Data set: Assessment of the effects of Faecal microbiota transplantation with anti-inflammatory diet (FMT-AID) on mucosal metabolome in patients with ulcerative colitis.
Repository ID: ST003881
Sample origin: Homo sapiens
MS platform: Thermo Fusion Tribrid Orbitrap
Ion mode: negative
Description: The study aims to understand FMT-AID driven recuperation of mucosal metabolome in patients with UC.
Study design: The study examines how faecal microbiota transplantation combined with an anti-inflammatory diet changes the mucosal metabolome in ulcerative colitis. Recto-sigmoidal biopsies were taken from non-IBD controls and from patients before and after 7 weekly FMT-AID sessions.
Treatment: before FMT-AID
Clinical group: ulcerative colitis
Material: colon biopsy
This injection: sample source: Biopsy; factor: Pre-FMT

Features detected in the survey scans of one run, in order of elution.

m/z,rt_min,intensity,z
378.952,1.55,1.1e4,-
357.940,1.55,1.0e4,-
380.004,1.55,7.9e3,-
267.025,1.55,7.6e3,-
346.056,1.58,7.1e4,-
195.817,1.58,3.2e4,-
232.000,1.58,2.5e4,-
119.947,1.58,2.3e4,-
140.930,1.58,2.2e4,-
199.810,1.58,1.8e4,-
148.962,1.58,1.6e4,-
166.018,1.58,1.4e4,-
200.904,1.58,1.4e4,-
80.976,1.58,1.2e4,-
210.933,1.58,1.0e4,-
156.030,1.58,8.6e3,-
181.917,1.58,8.6e3,-
406.652,1.58,7.9e3,-
138.933,1.61,7.2e4,-
197.803,1.61,3.8e4,-
91.013,1.61,3.6e4,-
275.880,1.61,2.2e4,-
199.900,1.61,1.7e4,-
188.908,1.61,1.5e4,-
226.950,1.61,8.0e3,-
128.959,1.61,6.9e3,-
160.893,1.61,6.9e3,-
265.851,1.64,4.0e4,-
197.838,1.64,3.1e4,-
168.944,1.64,3.1e4,-
197.776,1.64,2.6e4,-
195.841,1.64,2.5e4,-
195.807,1.64,2.1e4,-
229.874,1.64,1.6e4,-
211.831,1.64,1.6e4,-
199.836,1.64,1.5e4,-
232.915,1.64,1.4e4,-
146.962,1.64,1.4e4,-
297.733,1.64,1.3e4,-
170.941,1.64,1.2e4,-
262.765,1.64,1.1e4,-
156.991,1.64,1.1e4,-
358.008,1.64,1.1e4,-
190.875,1.64,1.0e4,-
172.871,1.64,1.0e4,-
192.872,1.64,7.0e3,-
132.967,1.64,6.6e3,-
171.103,1.64,6.4e3,-
272.000,1.67,5.4e4,-
294.029,1.67,4.2e4,-
227.895,1.67,3.4e4,-
195.806,1.67,3.2e4,-
164.839,1.67,2.5e4,-
179.842,1.67,2.4e4,-
311.038,1.67,2.1e4,-
256.997,1.67,2.0e4,-
217.083,1.67,1.6e4,-
195.818,1.67,1.6e4,-
158.893,1.67,1.3e4,-
404.655,1.67,1.2e4,-
150.023,1.67,1.1e4,-
206.840,1.67,1.1e4,-
166.837,1.67,1.0e4,-
295.736,1.67,1.0e4,-
128.881,1.67,9.9e3,-
347.059,1.67,9.4e3,-
137.899,1.67,9.0e3,-
178.879,1.67,8.6e3,-
210.842,1.67,8.4e3,-
130.944,1.67,7.5e3,-
344.076,1.67,6.7e3,-
411.653,1.67,6.6e3,-
156.896,1.70,8.7e4,-
183.016,1.70,6.8e4,-
443.679,1.70,6.5e4,-
437.688,1.70,4.1e4,-
187.874,1.70,3.3e4,-
154.919,1.70,2.9e4,-
162.842,1.70,2.9e4,-
150.887,1.70,2.4e4,-
267.848,1.70,2.4e4,-
316.707,1.70,2.3e4,-
96.922,1.70,2.3e4,-
222.886,1.70,2.1e4,-
224.980,1.70,2.0e4,-
318.705,1.70,1.5e4,-
467.716,1.70,1.5e4,-
314.710,1.70,1.4e4,-
224.883,1.70,1.4e4,-
126.905,1.70,1.3e4,-
212.857,1.70,1.2e4,-
172.868,1.70,8.9e3,-
413.650,1.70,8.4e3,-
216.889,1.70,7.7e3,-
203.799,1.73,4.4e4,-
135.902,1.73,2.9e4,-
445.676,1.73,2.9e4,-
144.870,1.73,2.0e4,-
146.867,1.73,1.8e4,-
219.863,1.73,1.6e4,-
